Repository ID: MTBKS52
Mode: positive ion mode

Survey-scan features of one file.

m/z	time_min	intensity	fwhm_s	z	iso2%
258.890	0.05	1.6e1	4	-	-
151.951	0.08	4.1e0	5	-	-
160.993	0.09	1.0e1	6	-	-
100.514	0.09	4.1e0	3	-	-
186.963	0.14	1.9e1	4	-	-
184.995	0.14	6.1e0	4	-	-
118.951	0.15	9.7e0	5	-	-
121.129	0.16	6.1e0	5	-	-
149.963	0.16	6.1e0	8	-	-
107.071	0.17	5.1e0	5	-	-
111.974	0.19	6.1e0	5	-	-
143.962	0.22	2.0e1	4	-	-
140.994	0.22	4.1e0	5	-	-
182.988	0.23	1.6e1	3	-	-
258.898	0.25	1.5e1	5	-	-
112.963	0.25	6.1e0	6	-	-
149.957	0.26	8.1e0	4	-	-
158.009	0.26	5.1e0	6	-	-
130.971	0.27	3.0e1	6	-	-
241.886	0.29	7.1e0	5	-	-
107.076	0.30	5.1e0	5	-	-
143.968	0.31	2.9e1	11	-	-
107.961	0.31	6.0e0	4	-	-
263.872	0.32	5.1e0	6	-	-
140.970	0.32	5.1e0	6	-	-
115.963	0.35	5.5e0	5	-	-
139.973	0.36	1.9e1	10	-	-
142.966	0.36	1.5e1	5	-	-
201.016	0.37	1.5e1	13	-	-
117.942	0.37	1.5e1	8	-	-
118.947	0.37	1.2e1	4	-	-
107.957	0.38	4.9e0	2	-	-
155.007	0.39	3.6e1	10	-	-
115.973	0.39	8.1e0	4	-	-
186.958	0.40	1.1e1	5	-	-
105.962	0.40	4.1e0	5	-	-
130.974	0.41	2.8e1	6	-	-
135.948	0.41	1.4e1	7	-	-
163.942	0.41	6.1e0	3	-	-
184.994	0.41	5.1e0	2	-	-
160.990	0.45	9.1e0	3	-	-
141.003	0.45	6.7e0	3	-	-
118.948	0.47	1.2e1	6	-	-
145.965	0.48	1.2e1	4	-	-
158.005	0.48	4.1e0	4	-	-
128.959	0.49	3.0e1	6	-	-
186.964	0.49	1.7e1	5	-	-
262.863	0.49	5.1e0	5	-	-
111.988	0.50	4.1e0	4	-	-
112.965	0.51	8.1e0	4	-	-
102.952	0.52	5.9e0	5	-	-
111.967	0.53	4.1e0	4	-	-
115.970	0.56	5.1e0	3	-	-
102.018	0.56	4.6e0	4	-	-
131.934	0.57	5.1e0	3	-	-
102.095	0.57	2.4e1	5	-	-
184.990	0.58	7.1e0	5	-	-
117.940	0.59	2.3e1	11	-	-
160.999	0.60	1.1e1	7	-	-
179.070	0.60	6.1e0	4	-	-
185.992	0.63	2.2e1	7	-	-
106.991	0.63	4.1e0	3	-	-
128.955	0.64	2.2e1	8	-	-
155.006	0.65	2.2e1	3	-	-
107.073	0.65	6.1e0	4	-	-
142.968	0.66	2.0e1	8	-	-
135.950	0.66	1.4e1	5	-	-
146.172	0.68	1.9e1	2	-	-
214.921	0.70	4.4e1	4	-	-
611.904	0.70	3.2e1	4	-	-
105.009	0.70	3.0e1	4	-	-
110.270	0.70	1.9e1	3	-	-
145.036	0.70	6.1e0	4	-	-
555.867	0.71	2.9e1	2	-	-
450.901	0.71	2.9e1	3	-	-
133.006	0.71	2.3e1	4	-	-
597.831	0.71	6.1e0	3	-	-
149.958	0.72	3.5e1	4	-	-
496.916	0.72	2.9e1	4	-	-
256.945	0.72	2.7e1	3	-	-
113.021	0.72	1.7e1	3	-	-
151.956	0.74	2.4e1	4	-	-
1088.467	0.79	4.3e1	3	-	-
1308.377	0.79	4.4e1	3	-	-
261.048	0.85	3.2e1	2	-	-
109.031	0.85	1.5e1	2	-	-
177.069	0.86	4.3e1	2	-	-
127.046	0.86	3.7e1	4	-	-
203.057	0.88	3.4e1	4	-	-
159.059	0.89	4.4e1	2	-	-
564.219	0.89	3.0e1	3	-	-
277.039	0.89	2.0e1	3	-	-
129.060	0.92	3.5e1	2	-	-
189.046	0.94	3.3e1	4	-	-
120.069	0.94	1.7e1	3	-	-
115.043	0.95	3.8e1	3	-	-
414.053	0.95	3.7e1	4	-	-
112.056	0.95	2.4e1	3	-	-
143.037	0.95	1.7e1	5	-	-
714.198	0.95	1.6e1	3	-	-
448.172	0.96	4.4e1	3	-	-
784.215	0.96	3.7e1	4	-	-
1067.333	0.96	3.3e1	3	-	-
1081.298	0.96	2.4e1	4	-	-
525.674	0.96	2.6e1	4	-	-
265.026	0.97	3.2e1	4	-	-
805.198	0.97	3.2e1	5	-	-
656.068	0.97	1.2e1	3	-	-
1203.257	0.97	1.1e1	4	-	-
843.147	0.99	1.6e1	2	-	-
518.010	1.00	1.5e1	3	-	-
435.036	1.00	1.3e1	4	-	-
531.067	1.01	4.1e1	5	-	-
652.958	1.01	9.1e0	4	-	-
128.041	1.03	7.0e0	6	-	-
247.049	1.04	3.2e1	7	-	-
532.947	1.04	5.1e0	3	-	-
219.034	1.05	1.0e1	3	-	-
509.029	1.05	7.1e0	3	-	-
116.040	1.05	7.1e0	6	-	-
837.154	1.06	9.1e0	3	-	-
223.082	1.06	6.1e0	4	-	-
396.048	1.07	3.0e1	5	-	-
115.042	1.07	1.6e1	6	-	-
305.147	1.07	7.7e0	5	-	-
157.017	1.07	2.9e1	7	-	-
143.042	1.08	1.1e1	5	-	-
530.069	1.08	1.0e1	4	-	-
101.026	1.08	8.1e0	3	-	-
187.944	1.08	7.1e0	3	-	-
133.070	1.08	6.5e0	4	-	-
276.129	1.09	1.4e1	5	-	-
322.974	1.10	3.2e1	7	-	-
531.075	1.10	2.7e1	4	-	-
229.979	1.10	1.8e1	7	-	-
512.004	1.11	7.1e0	2	-	-
244.974	1.11	5.8e0	4	-	-
127.045	1.12	1.9e1	5	-	-
159.944	1.12	7.1e0	5	-	-
325.049	1.13	2.9e1	5	-	-
205.962	1.13	2.6e1	6	-	-
363.004	1.14	3.0e1	5	-	-
102.096	1.14	2.2e1	2	-	-
497.035	1.14	9.1e0	3	-	-
441.023	1.14	4.7e0	4	-	-
189.044	1.15	1.7e1	7	-	-
145.971	1.15	6.1e0	3	-	-
337.103	1.16	6.1e0	5	-	-
102.059	1.17	9.7e0	7	-	-
591.992	1.17	7.1e0	4	-	-
113.968	1.18	2.8e1	12	-	-
114.973	1.18	9.5e0	6	-	-
110.016	1.18	5.2e0	7	-	-
243.974	1.20	8.1e0	2	-	-
135.948	1.20	5.1e0	6	-	-
130.056	1.21	2.1e1	8	-	-
143.040	1.21	1.1e1	3	-	-
145.053	1.22	7.1e0	9	-	-
129.018	1.22	6.8e0	4	-	-
142.961	1.22	5.5e0	6	-	-
155.009	1.23	1.8e1	4	-	-
115.042	1.23	1.6e1	11	-	-
277.111	1.23	3.1e1	2	-	-
241.969	1.25	8.1e0	4	-	-
130.972	1.26	1.6e1	5	-	-
264.031	1.26	5.2e0	3	-	-
158.964	1.28	2.2e1	7	-	-
127.044	1.29	1.7e1	11	-	-
128.958	1.29	1.7e1	4	-	-
155.009	1.29	1.6e1	6	-	-
145.049	1.29	6.6e0	3	-	-
136.066	1.30	4.3e1	2	-	-
172.065	1.30	9.1e0	3	-	-
365.103	1.31	2.6e1	3	-	-
171.038	1.31	5.1e0	5	-	-
158.968	1.32	1.9e1	9	-	-
299.982	1.33	8.1e0	2	-	-
148.067	1.34	2.1e1	6	-	-
115.048	1.34	1.2e1	5	-	-
277.043	1.34	2.4e1	4	-	-
130.978	1.34	9.2e0	4	-	-
135.952	1.36	6.1e0	3	-	-
143.042	1.37	3.4e1	3	-	-
142.965	1.37	9.2e0	5	-	-
170.030	1.37	7.7e0	4	-	-
128.957	1.38	1.7e1	5	-	-
429.949	1.38	5.1e0	4	-	-
465.974	1.39	2.6e1	6	-	-
189.047	1.40	1.5e1	9	-	-
260.962	1.40	6.1e0	5	-	-
269.970	1.41	2.3e1	5	-	-
191.022	1.42	1.4e1	5	-	-
115.043	1.42	1.3e1	7	-	-
283.967	1.42	1.2e1	4	-	-
465.984	1.43	2.7e1	5	-	-
123.056	1.43	9.1e0	6	-	-
104.057	1.44	3.3e1	4	-	-
263.019	1.44	1.3e1	6	-	-
139.966	1.44	8.5e0	5	-	-
175.022	1.44	7.3e0	5	-	-
134.047	1.44	7.1e0	4	-	-
184.964	1.45	7.4e0	5	-	-
405.986	1.47	3.8e1	5	-	-
381.088	1.47	2.0e1	4	-	-
356.937	1.47	1.1e1	3	-	-
407.992	1.47	9.1e0	3	-	-
123.011	1.48	2.7e1	3	-	-
405.014	1.48	6.1e0	6	-	-
148.063	1.49	1.8e1	5	-	-
231.100	1.49	1.0e1	5	-	-
487.039	1.49	8.0e0	3	-	-
106.056	1.49	4.1e0	8	-	-
406.151	1.50	4.3e1	3	-	-
187.113	1.50	1.7e1	3	-	-
682.931	1.50	1.2e1	3	-	-
349.071	1.50	9.1e0	6	-	-
111.014	1.51	4.1e1	4	-	-
130.052	1.51	2.0e1	6	-	-
107.073	1.51	5.1e0	10	-	-
147.035	1.51	2.7e1	4	-	-
391.994	1.51	2.0e1	3	-	-
643.180	1.51	1.9e1	4	-	-
435.012	1.51	7.9e0	6	-	-
201.964	1.52	2.7e1	5	-	-
175.114	1.54	1.6e1	4	-	-
514.142	1.54	1.6e1	6	-	-
245.950	1.54	6.1e0	3	-	-
188.103	1.55	1.7e1	5	-	-
256.138	1.56	1.9e1	4	-	-
246.145	1.56	7.1e0	5	-	-
256.134	1.58	2.1e1	5	-	-
130.971	1.59	2.5e1	5	-	-
145.975	1.59	7.1e0	3	-	-
135.943	1.60	9.9e0	4	-	-
281.050	1.62	5.3e0	7	-	-
170.085	1.62	1.6e1	5	-	-
148.063	1.62	9.1e0	3	-	-
112.958	1.62	6.1e0	4	-	-
170.080	1.63	1.3e1	4	-	-
185.991	1.63	9.1e0	4	-	-
276.001	1.64	1.4e1	4	-	-
129.019	1.64	1.3e1	4	-	-
155.006	1.65	2.3e1	9	-	-
201.967	1.65	7.1e0	5	-	-
140.969	1.66	8.1e0	3	-	-
117.939	1.67	9.9e0	3	-	-
102.949	1.68	6.1e0	3	-	-
169.019	1.69	8.9e0	3	-	-
202.960	1.69	6.1e0	5	-	-
121.072	1.70	1.5e1	9	-	-
127.043	1.70	1.4e1	6	-	-
115.964	1.71	7.1e0	5	-	-
145.937	1.73	9.7e0	5	-	-
385.102	1.73	9.1e0	5	-	-
644.189	1.74	7.1e0	3	-	-
148.067	1.75	7.1e0	9	-	-
111.016	1.76	6.1e0	4	-	-
117.944	1.77	1.3e1	5	-	-
182.985	1.77	1.1e1	7	-	-
514.131	1.78	2.2e1	5	-	-
322.589	1.78	2.8e1	6	-	-
101.968	1.78	4.8e0	6	-	-
190.076	1.79	1.1e1	5	-	-
118.949	1.79	8.6e0	3	-	-
514.139	1.81	3.7e1	3	-	-
538.141	1.81	2.0e1	3	-	-
139.969	1.81	9.1e0	4	-	-
111.969	1.81	5.1e0	4	-	-
158.968	1.82	3.1e1	3	-	-
143.960	1.82	1.6e1	3	-	-
645.172	1.82	1.1e1	2	-	-
104.109	1.83	9.1e0	4	-	-
130.974	1.84	2.1e1	8	-	-
155.007	1.85	2.4e1	7	-	-
229.160	1.86	4.1e1	6	-	-
113.969	1.86	3.8e1	22	-	-
184.986	1.86	1.3e1	4	-	-
213.985	1.88	3.5e1	4	-	-
119.053	1.88	3.0e1	3	-	-
269.567	1.88	2.0e1	3	-	-
145.020	1.88	1.3e1	7	-	-
299.075	1.88	1.3e1	5	-	-
242.567	1.88	8.6e0	4	-	-
121.069	1.88	5.1e0	4	-	-
538.132	1.89	3.7e1	5	-	-
152.064	1.89	3.2e1	2	-	-
241.160	1.89	3.2e1	13	-	-
409.097	1.89	2.0e1	3	-	-
290.989	1.89	3.9e1	3	-	-
189.962	1.89	3.1e1	3	-	-
217.961	1.89	2.7e1	4	-	-
159.031	1.89	2.0e1	11	-	-
230.162	1.89	6.1e0	5	-	-
113.966	1.90	4.1e1	6	-	-
206.044	1.90	8.1e0	6	-	-
102.096	1.92	2.4e1	11	-	-
549.238	1.92	6.1e0	4	-	-
170.053	1.93	3.4e1	4	-	-
142.058	1.93	2.5e1	4	-	-
169.019	1.94	3.6e1	6	-	-
128.955	1.94	2.1e1	3	-	-
143.958	1.94	1.0e1	6	-	-
112.056	1.94	4.1e0	3	-	-
155.011	1.96	1.5e1	4	-	-
263.029	1.96	5.1e0	4	-	-
121.072	1.99	1.6e1	4	-	-
297.092	1.99	5.1e0	4	-	-
128.960	2.00	3.1e1	3	-	-
155.006	2.00	2.7e1	3	-	-
130.970	2.01	1.9e1	5	-	-
110.018	2.01	7.1e0	2	-	-
115.966	2.02	7.6e0	7	-	-
156.003	2.02	7.1e0	4	-	-
237.972	2.02	5.1e0	4	-	-
117.940	2.03	6.8e0	4	-	-
134.110	2.05	7.1e0	3	-	-
114.971	2.07	1.3e1	9	-	-
142.970	2.08	1.3e1	9	-	-
156.023	2.08	4.1e0	7	-	-
136.082	2.09	8.1e0	3	-	-
143.962	2.11	1.6e1	2	-	-
100.517	2.11	5.1e0	3	-	-
261.146	2.11	1.9e1	4	-	-
191.968	2.11	6.1e0	4	-	-
149.955	2.11	5.1e0	6	-	-
113.041	2.11	5.1e0	3	-	-
130.974	2.16	2.8e1	10	-	-
138.988	2.16	7.1e0	5	-	-
139.961	2.16	6.1e0	4	-	-
130.970	2.16	3.5e1	11	-	-
100.518	2.16	6.1e0	3	-	-
128.958	2.19	3.5e1	5	-	-
484.123	2.22	5.1e0	3	-	-
155.004	2.23	2.8e1	3	-	-
169.022	2.23	5.1e0	7	-	-
179.073	2.24	5.1e0	5	-	-
140.999	2.27	5.1e0	3	-	-
296.130	2.27	2.2e1	4	-	-
128.957	2.28	3.1e1	8	-	-
139.966	2.30	1.1e1	7	-	-
538.137	2.31	4.5e1	3	-	-
186.958	2.32	1.8e1	4	-	-
112.961	2.33	7.1e0	7	-	-
111.022	2.34	1.8e1	9	-	-
102.012	2.34	6.1e0	5	-	-
130.968	2.36	3.1e1	4	-	-
156.010	2.36	8.6e0	3	-	-
156.970	2.36	6.9e0	8	-	-
215.142	2.38	1.1e1	6	-	-
112.022	2.38	5.1e0	4	-	-
112.967	2.38	8.0e0	9	-	-
175.067	2.38	7.1e0	4	-	-
128.954	2.39	3.1e1	10	-	-
185.990	2.40	1.6e1	5	-	-
110.020	2.40	7.1e0	5	-	-
159.970	2.43	1.0e1	6	-	-
102.096	2.44	2.3e1	18	-	-
130.971	2.46	2.8e1	7	-	-
389.200	2.46	6.1e0	4	-	-
155.008	2.47	3.4e1	32	-	-
158.007	2.47	9.1e0	6	-	-
143.967	2.47	9.1e0	6	-	-
100.513	2.48	7.1e0	9	-	-
149.952	2.48	6.1e0	3	-	-
118.086	2.48	5.1e0	3	-	-
117.939	2.48	4.9e0	7	-	-
186.966	2.49	2.4e1	7	-	-
171.153	2.49	7.1e0	3	-	-
128.958	2.49	2.7e1	9	-	-
241.884	2.49	4.5e0	4	-	-
112.963	2.51	6.1e0	6	-	-
243.991	2.52	1.2e1	5	-	-
111.027	2.52	1.2e1	4	-	-
145.974	2.52	5.1e0	5	-	-
153.084	2.52	4.1e0	4	-	-
103.057	2.55	1.8e1	3	-	-
100.510	2.55	1.0e1	10	-	-
452.176	2.56	2.5e1	6	-	-
111.022	2.56	1.4e1	4	-	-
112.018	2.56	1.0e1	4	-	-
107.071	2.60	6.1e0	3	-	-
128.954	2.61	2.7e1	4	-	-
338.110	2.61	2.4e1	5	-	-
186.961	2.61	1.8e1	5	-	-
102.015	2.62	5.1e0	4	-	-
155.991	2.62	4.1e0	4	-	-
143.961	2.63	1.0e1	10	-	-
241.891	2.63	6.1e0	2	-	-
215.149	2.63	6.1e0	4	-	-
404.159	2.65	4.5e1	2	-	-
195.130	2.66	2.1e1	2	-	-
132.110	2.66	1.1e1	2	-	-
110.019	2.66	8.1e0	6	-	-
149.955	2.67	5.1e0	7	-	-
391.230	2.69	5.1e0	3	-	-
116.069	2.70	5.1e0	3	-	-
159.968	2.71	8.6e0	6	-	-
121.124	2.71	5.1e0	5	-	-
422.171	2.71	3.7e1	3	-	-
221.135	2.71	3.2e1	4	-	-
